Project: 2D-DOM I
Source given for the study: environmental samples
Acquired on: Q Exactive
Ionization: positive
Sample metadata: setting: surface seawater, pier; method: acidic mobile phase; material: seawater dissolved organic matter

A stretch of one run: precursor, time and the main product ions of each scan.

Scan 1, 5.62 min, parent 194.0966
mz 107.0495 abund 1 / mz 135.0442 abund 18 / mz 194.0969 abund 100

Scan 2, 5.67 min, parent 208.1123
mz 84.9603 abund 100 / mz 102.9707 abund 27 / mz 120.9811 abund 16 / mz 125.9865 abund 16 / mz 143.9969 abund 51 / mz 162.0074 abund 6 / mz 167.0129 abund 12 / mz 208.1123 abund 54

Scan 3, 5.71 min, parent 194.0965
mz 107.0495 abund 2 / mz 135.0442 abund 25 / mz 194.0969 abund 100

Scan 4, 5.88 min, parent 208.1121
mz 84.9603 abund 70 / mz 102.9707 abund 18 / mz 120.9811 abund 11 / mz 125.9864 abund 13 / mz 143.9969 abund 35 / mz 162.0073 abund 5 / mz 167.0128 abund 7 / mz 208.1121 abund 100

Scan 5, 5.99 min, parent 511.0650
mz 97.0111 abund 14 / mz 107.0496 abund 5 / mz 135.0443 abund 4 / mz 150.0677 abund 41 / mz 151.0759 abund 5 / mz 276.9722 abund 100

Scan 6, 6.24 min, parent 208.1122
mz 84.9604 abund 47 / mz 102.9708 abund 12 / mz 120.9812 abund 7 / mz 125.9865 abund 7 / mz 143.9970 abund 22 / mz 162.0075 abund 3 / mz 167.0130 abund 4 / mz 208.1123 abund 100

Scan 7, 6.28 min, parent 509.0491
mz 97.0111 abund 5 / mz 107.0495 abund 4 / mz 135.0442 abund 6 / mz 150.0677 abund 43 / mz 151.0754 abund 15 / mz 276.9721 abund 100

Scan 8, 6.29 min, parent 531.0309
mz 171.0086 abund 55 / mz 175.0732 abund 7 / mz 205.0840 abund 13 / mz 355.1524 abund 16 / mz 383.0114 abund 17 / mz 481.0504 abund 6 / mz 482.0556 abund 11 / mz 483.0638 abund 100 / mz 513.0184 abund 8 / mz 531.0317 abund 83

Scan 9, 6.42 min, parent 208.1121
mz 84.9603 abund 100 / mz 102.9707 abund 25 / mz 120.9811 abund 14 / mz 125.9864 abund 16 / mz 143.9969 abund 47 / mz 162.0074 abund 6 / mz 167.0128 abund 11 / mz 208.1122 abund 52

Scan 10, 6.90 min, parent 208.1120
mz 84.9603 abund 100 / mz 102.9707 abund 27 / mz 120.9811 abund 15 / mz 125.9864 abund 18 / mz 134.0602 abund 16 / mz 143.9969 abund 51 / mz 162.0075 abund 5 / mz 167.0129 abund 12 / mz 208.1122 abund 60

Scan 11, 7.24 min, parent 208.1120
mz 84.9603 abund 54 / mz 102.9707 abund 14 / mz 120.0810 abund 100 / mz 120.9811 abund 9 / mz 125.9864 abund 10 / mz 143.9969 abund 28 / mz 167.0128 abund 6 / mz 208.1120 abund 68

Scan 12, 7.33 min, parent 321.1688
mz 107.0858 abund 10 / mz 147.1172 abund 10 / mz 157.1016 abund 9 / mz 243.1384 abund 14 / mz 257.1539 abund 16 / mz 261.1489 abund 12 / mz 275.1642 abund 12 / mz 285.1491 abund 14 / mz 303.1595 abund 22 / mz 321.1679 abund 100
